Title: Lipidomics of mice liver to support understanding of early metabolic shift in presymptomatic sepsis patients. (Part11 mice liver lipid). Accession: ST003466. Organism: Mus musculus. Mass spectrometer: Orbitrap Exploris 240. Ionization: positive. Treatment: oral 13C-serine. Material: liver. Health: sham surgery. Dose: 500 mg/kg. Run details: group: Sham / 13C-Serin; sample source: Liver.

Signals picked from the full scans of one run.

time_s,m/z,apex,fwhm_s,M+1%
33,243.183,9.8e6,3,29
33,485.358,6.7e6,3,29
33,384.772,5.9e6,3,44
34,202.180,1.9e7,3,13
34,316.212,3.3e7,3,15
34,300.217,3.2e6,3,-
36,221.111,4.1e8,3,12
36,279.116,1.3e7,3,-
36,599.390,1.1e7,3,34
37,238.099,1.8e9,3,15
37,207.057,8.9e7,3,14
37,220.089,5.1e7,3,15
37,202.078,4.0e7,3,14
37,203.086,9.1e6,3,-
37,441.788,3.5e6,3,-
37,240.113,3.0e6,4,-
37,227.448,2.7e6,3,-
38,430.243,9.6e6,3,-
38,224.084,7.9e6,3,-
38,254.094,1.9e6,5,-
40,375.210,2.7e6,3,-
40,344.207,2.7e6,3,-
41,713.422,3.9e6,4,46
42,205.079,6.0e7,3,12
42,471.073,6.9e6,3,29
42,267.001,5.0e6,3,13
43,376.259,8.6e6,3,26
43,421.317,1.8e6,3,-
44,449.349,2.2e7,3,27
44,393.286,1.3e7,3,19
44,477.380,1.8e6,3,-
44,415.211,4.7e8,3,27
44,488.301,2.5e8,3,32
44,460.269,1.9e8,3,29
44,432.238,1.5e8,3,28
44,474.285,4.7e7,3,29
44,458.254,2.1e7,3,25
44,453.167,1.7e7,3,24
44,202.078,1.6e7,3,10
44,281.138,1.5e7,3,13
44,846.442,1.4e7,2,51
44,652.304,1.2e7,3,43
44,437.193,9.9e6,3,26
44,397.201,7.4e6,3,23
44,295.118,7.2e6,3,23
44,446.253,4.4e6,3,21
44,516.332,2.9e6,3,-
44,203.086,2.7e6,3,-
44,486.266,1.9e6,4,-
44,219.095,1.9e6,3,-
44,299.121,1.7e6,3,-
45,502.316,4.2e6,3,39
45,736.354,2.2e6,3,67
45,473.265,1.7e6,4,-
46,250.118,6.5e6,3,15
46,498.804,2.7e6,3,41
46,514.297,2.1e6,5,-
52,245.111,2.6e6,3,15
60,568.340,3.8e7,4,36
61,526.293,1.1e7,4,33
62,544.340,2.2e7,3,33
64,520.340,4.0e7,3,32
64,297.082,7.2e6,3,-
64,223.064,4.9e6,3,-
64,389.112,4.1e6,3,33
64,434.170,3.9e6,3,34
64,299.062,2.8e6,3,-
64,371.101,2.4e6,3,33
64,411.094,2.2e6,3,30
64,427.068,1.7e6,3,30
65,502.293,5.4e6,3,27
67,478.293,2.0e6,3,27
79,523.359,2.2e6,3,-
80,496.340,7.4e7,4,30
81,518.322,1.6e6,3,29
84,529.399,9.9e6,3,26
84,454.293,7.6e6,3,25
85,463.131,3.4e7,3,40
85,508.188,1.8e7,3,42
85,371.101,1.6e7,3,32
85,297.082,1.3e7,3,-
85,445.120,1.2e7,3,42
85,223.064,1.1e7,3,-
85,522.355,9.2e6,5,37
85,480.157,7.3e6,3,41
85,299.062,5.1e6,3,-
85,485.113,4.4e6,3,49
85,501.087,4.4e6,3,40
85,298.082,2.9e6,3,-
85,522.204,2.0e6,3,49
85,355.070,1.8e6,3,34
85,281.051,1.7e6,3,16
85,299.078,1.7e6,3,16
85,225.043,1.6e6,3,-
85,604.363,3.4e6,3,39
85,202.078,2.1e6,5,13
85,531.274,2.0e6,3,42
89,480.309,3.8e6,4,29
114,524.371,3.5e7,4,33
118,286.229,2.6e6,3,21
118,255.211,1.8e6,4,20
118,269.226,2.7e6,4,20
118,298.347,1.7e6,4,27
120,554.176,9.1e7,4,53
120,371.101,7.4e7,4,33
120,582.207,2.7e7,3,49
120,537.149,2.2e7,4,49
120,355.070,5.3e6,4,30
120,575.105,3.1e6,3,56
120,559.131,2.0e6,4,55
120,482.324,1.4e7,4,26
120,519.139,7.6e6,4,53
120,596.223,3.9e6,4,52
120,223.064,3.5e6,4,-
120,203.086,1.6e6,3,-
121,202.078,6.7e6,3,8
122,284.331,3.8e6,4,19
129,686.574,1.1e7,4,40
129,691.529,9.0e6,5,41
129,353.266,6.1e6,3,20
129,745.513,5.0e6,4,44
129,415.237,3.7e6,5,23
129,685.577,2.6e6,4,-
129,707.503,2.5e6,5,46
129,690.532,2.2e6,5,-
131,714.605,2.7e6,6,44
131,742.637,1.7e6,7,51
133,371.101,3.2e6,4,31
135,440.410,4.9e7,4,31
158,627.419,1.6e6,5,40
175,628.194,2.0e8,5,57
175,371.101,1.5e7,5,29
175,223.064,1.0e7,5,-
175,611.168,9.4e6,5,52
175,202.078,6.5e6,4,13
175,593.158,5.2e6,5,49
175,445.120,5.0e6,5,47
175,649.124,3.8e6,5,57
175,633.150,2.0e6,5,55
175,671.243,1.9e6,4,57
175,355.070,1.9e6,5,32
175,203.086,1.7e6,4,-
175,656.226,1.9e7,4,58
175,670.242,2.5e6,5,-
188,747.592,7.2e6,5,44
188,381.298,1.3e7,3,20
188,742.637,1.1e7,4,43
188,801.576,4.9e6,4,52
188,443.268,3.4e6,5,28
188,741.640,2.4e6,4,-
188,763.565,2.1e6,5,48
188,359.316,2.0e6,3,24
188,739.606,1.7e6,3,48
188,341.305,1.7e6,3,21
189,746.595,1.6e6,5,-
190,770.668,1.9e6,6,51
190,798.699,1.7e6,6,48
193,445.120,5.3e6,3,41
193,522.204,4.4e6,3,45
196,468.441,2.6e7,3,32
199,371.316,2.2e7,3,24
199,393.298,6.5e6,3,25
199,416.374,3.6e6,3,25
199,444.405,3.6e6,3,30
199,259.190,3.2e6,3,14
199,409.272,1.6e6,3,26
206,723.588,2.2e6,4,48
206,362.298,2.0e6,4,48
214,538.145,5.1e6,3,49
214,521.118,4.1e6,3,47
218,723.588,2.0e6,4,49
220,532.391,8.4e6,4,35
220,476.329,2.9e6,3,29
220,504.360,2.9e6,3,36
220,459.302,2.8e6,3,29
223,540.426,8.4e6,4,31
224,702.213,3.2e8,4,64
224,730.245,2.1e7,4,67
224,202.078,8.8e6,4,9
224,667.177,5.0e6,3,53
224,758.276,4.7e6,4,68
224,744.261,4.5e6,4,61
224,723.142,4.3e6,4,55
224,445.120,3.6e6,4,44
224,884.543,3.5e6,4,51
224,685.187,3.3e6,4,-
224,371.101,2.5e6,4,31
224,686.187,2.5e6,4,-
224,687.185,2.2e6,3,42
224,223.064,2.1e6,3,-
224,707.169,2.0e6,4,60
224,203.086,1.9e6,4,-
224,315.093,1.6e6,4,-
226,593.158,2.3e6,4,55
235,338.342,2.5e6,4,24
243,836.544,1.6e6,5,53
249,596.223,1.3e7,4,55
249,519.139,1.8e6,4,50
261,762.180,2.1e6,7,71
267,552.197,2.7e6,5,52
269,801.552,4.4e6,5,51
269,822.482,4.4e6,4,55
269,829.584,2.9e6,5,62
273,612.163,7.7e6,5,58
283,552.197,1.8e6,5,45
285,776.232,2.2e8,5,74
285,804.264,1.5e7,5,78
285,797.161,3.6e6,5,72
285,833.296,3.5e6,5,72
285,818.280,3.3e6,5,56
285,741.195,3.1e6,5,59
285,202.078,6.0e6,5,10
285,832.295,3.8e6,5,-
285,203.086,1.7e6,4,-
287,726.530,5.0e6,5,49
287,670.468,4.8e6,4,52
295,762.180,4.0e6,5,74
300,754.538,3.0e6,6,50
301,568.457,2.9e6,5,37
303,804.554,2.0e6,8,51
315,780.554,7.3e6,7,54
317,762.180,2.6e6,5,71
320,804.553,4.9e6,12,54
322,854.569,2.1e6,6,58
324,670.242,1.4e7,5,62
331,876.560,2.0e6,6,49
339,774.564,1.6e6,7,53
340,830.569,2.7e7,7,57
342,762.507,2.0e6,6,47
343,780.554,5.3e6,9,54
344,686.182,5.1e6,6,63
345,730.538,6.4e6,7,48
346,804.554,3.4e6,7,54
352,626.216,3.5e6,6,58
355,792.553,2.8e6,7,60
363,788.522,7.4e6,7,52
364,806.569,4.6e7,7,52
364,780.554,1.6e7,7,51
364,828.551,1.8e6,7,56
365,756.554,4.0e7,8,49
368,202.078,4.7e6,7,11
368,907.314,3.4e6,7,73
369,850.251,1.4e8,7,80
369,906.313,3.6e6,7,-
369,892.298,2.2e6,6,77
369,871.180,1.6e6,6,71
369,878.282,1.4e7,6,79
370,832.584,1.7e6,9,69
377,730.245,2.3e6,7,64
378,702.214,3.3e6,6,71
378,820.525,1.6e6,5,54
379,782.569,1.7e8,7,52
379,804.551,8.9e6,5,47
379,698.499,3.3e6,6,47
380,768.553,3.2e6,7,45
380,754.562,3.0e6,6,54
392,707.169,2.8e6,6,72
392,744.261,2.4e6,7,69
392,723.143,2.4e6,5,64
393,702.214,1.1e7,7,63
393,730.245,7.8e6,7,67
394,595.137,2.0e6,7,58
394,738.507,2.5e6,9,54
395,759.589,1.9e6,5,57
396,756.554,5.7e7,7,49
397,744.554,2.7e7,6,51
397,369.352,5.3e6,9,31
397,790.538,3.4e6,5,48
397,794.569,2.4e6,8,51
400,764.522,5.5e6,10,52
402,703.575,3.7e7,9,46
404,830.557,8.1e6,10,29
405,829.053,3.0e6,9,-
405,818.560,2.8e6,5,-
405,422.762,2.2e6,5,63
405,1262.820,1.6e6,7,121
405,844.525,1.1e7,10,-
405,807.473,5.5e6,8,-
405,1232.336,2.6e6,7,-
406,740.522,1.5e7,7,45
406,826.546,3.0e6,7,58
406,201.645,2.3e6,8,-
406,817.558,2.0e6,9,120
407,806.569,1.5e9,8,55
407,202.078,1.8e7,7,15
407,203.086,3.9e6,8,-
407,1228.323,2.0e6,7,162
407,1231.334,1.8e6,8,188
407,1254.329,1.8e6,9,192
407,845.528,5.8e6,10,56
407,1255.834,2.5e6,8,-
407,1220.339,2.4e6,8,166
407,1256.335,1.9e6,8,-
407,1229.828,1.5e6,7,-
408,828.551,4.2e7,10,55
408,825.543,3.2e6,8,130
409,890.522,2.7e6,11,71
409,770.570,5.1e6,14,54
409,1255.331,2.5e6,9,-
410,896.540,1.9e6,11,71
411,706.539,2.2e6,5,-
419,738.647,3.9e6,8,48
419,832.585,9.7e7,8,60
419,854.567,4.9e6,7,60
420,836.544,8.0e6,8,62
429,744.260,1.2e7,7,67
432,925.512,1.9e6,10,-
433,732.554,1.6e7,11,50
433,909.546,3.5e6,7,63
433,536.165,2.8e6,6,42
433,792.553,2.5e6,5,-
434,904.591,8.1e7,6,51
434,627.535,1.3e7,8,58
435,887.564,1.9e7,6,54
435,203.086,5.1e6,7,-
435,930.607,2.1e6,8,-
435,932.621,2.0e6,8,52
436,931.610,2.0e6,5,-
436,859.602,2.2e6,8,-
436,837.610,1.7e6,8,-
437,782.569,1.6e9,8,50
437,764.522,3.3e8,7,53
437,202.078,2.4e7,7,10
437,623.503,2.1e6,6,-
438,838.616,1.6e6,7,-
438,786.505,5.6e6,11,64
438,858.599,3.3e6,8,-
438,802.474,1.7e6,10,-
440,793.560,2.1e6,12,81
440,793.022,1.7e6,7,-
440,820.524,8.0e6,11,51
441,804.551,2.8e7,12,50
441,805.051,1.6e6,5,-
449,830.567,9.8e6,9,56
449,846.541,2.7e6,9,54
449,852.231,2.2e6,7,-
449,854.229,1.6e6,6,62
450,808.585,2.1e8,9,56
450,760.201,2.7e6,7,60
451,820.584,8.8e6,8,54
451,853.230,2.0e6,5,-
451,848.543,1.6e6,5,-
451,790.538,8.8e7,8,54
452,812.544,7.7e6,8,56
452,815.554,2.1e6,9,56
454,777.540,5.5e6,8,102
454,203.081,2.8e6,7,-
454,1157.829,1.8e6,7,147
455,758.569,2.5e9,9,50
455,203.086,5.6e6,9,-
455,1183.328,3.0e6,4,-
455,779.045,2.1e6,7,-
455,770.062,5.0e6,9,28
455,842.521,3.5e6,12,-
455,760.666,2.5e6,8,-
456,202.078,2.5e7,9,-
456,1148.338,3.7e6,9,178
456,781.055,3.2e6,11,-
456,1191.320,1.8e6,9,-
457,758.640,1.0e7,9,-
457,758.711,2.7e6,10,-
457,812.039,2.4e6,5,-
457,398.762,2.3e6,8,68
457,779.546,1.8e6,7,-
457,741.193,1.7e6,6,-
457,780.551,4.1e7,14,50
457,834.598,5.9e6,11,49
457,1156.321,3.6e6,7,89
457,1159.335,3.1e6,6,109
457,776.232,2.9e6,7,57
458,796.525,9.8e6,13,57
458,769.557,4.3e6,9,59
459,1182.330,1.8e6,11,153
459,811.539,1.8e6,7,-
459,1183.832,1.9e6,5,90
460,848.542,1.9e6,8,51
468,700.234,3.4e6,8,-
468,430.380,2.9e6,3,34
468,701.234,2.6e6,7,-
470,820.585,1.8e7,9,54
470,822.540,6.0e6,9,55
470,702.233,1.8e6,8,-
470,784.585,4.8e8,9,52
470,740.522,9.1e7,7,50
470,806.567,2.7e7,9,50
470,1480.039,2.0e6,6,69
471,762.504,4.0e6,8,57
476,792.591,1.6e6,12,-
481,966.314,1.7e6,9,87
482,924.270,8.0e7,8,88
482,980.333,4.0e6,9,90
484,952.301,7.2e6,8,84
485,788.520,2.8e6,10,48
485,766.538,4.0e7,10,49
486,796.585,4.8e6,9,52
487,775.595,2.5e6,8,47
487,753.613,3.5e7,9,45
489,752.607,2.2e6,9,-
489,852.230,2.4e6,8,79
489,818.606,1.8e6,9,58
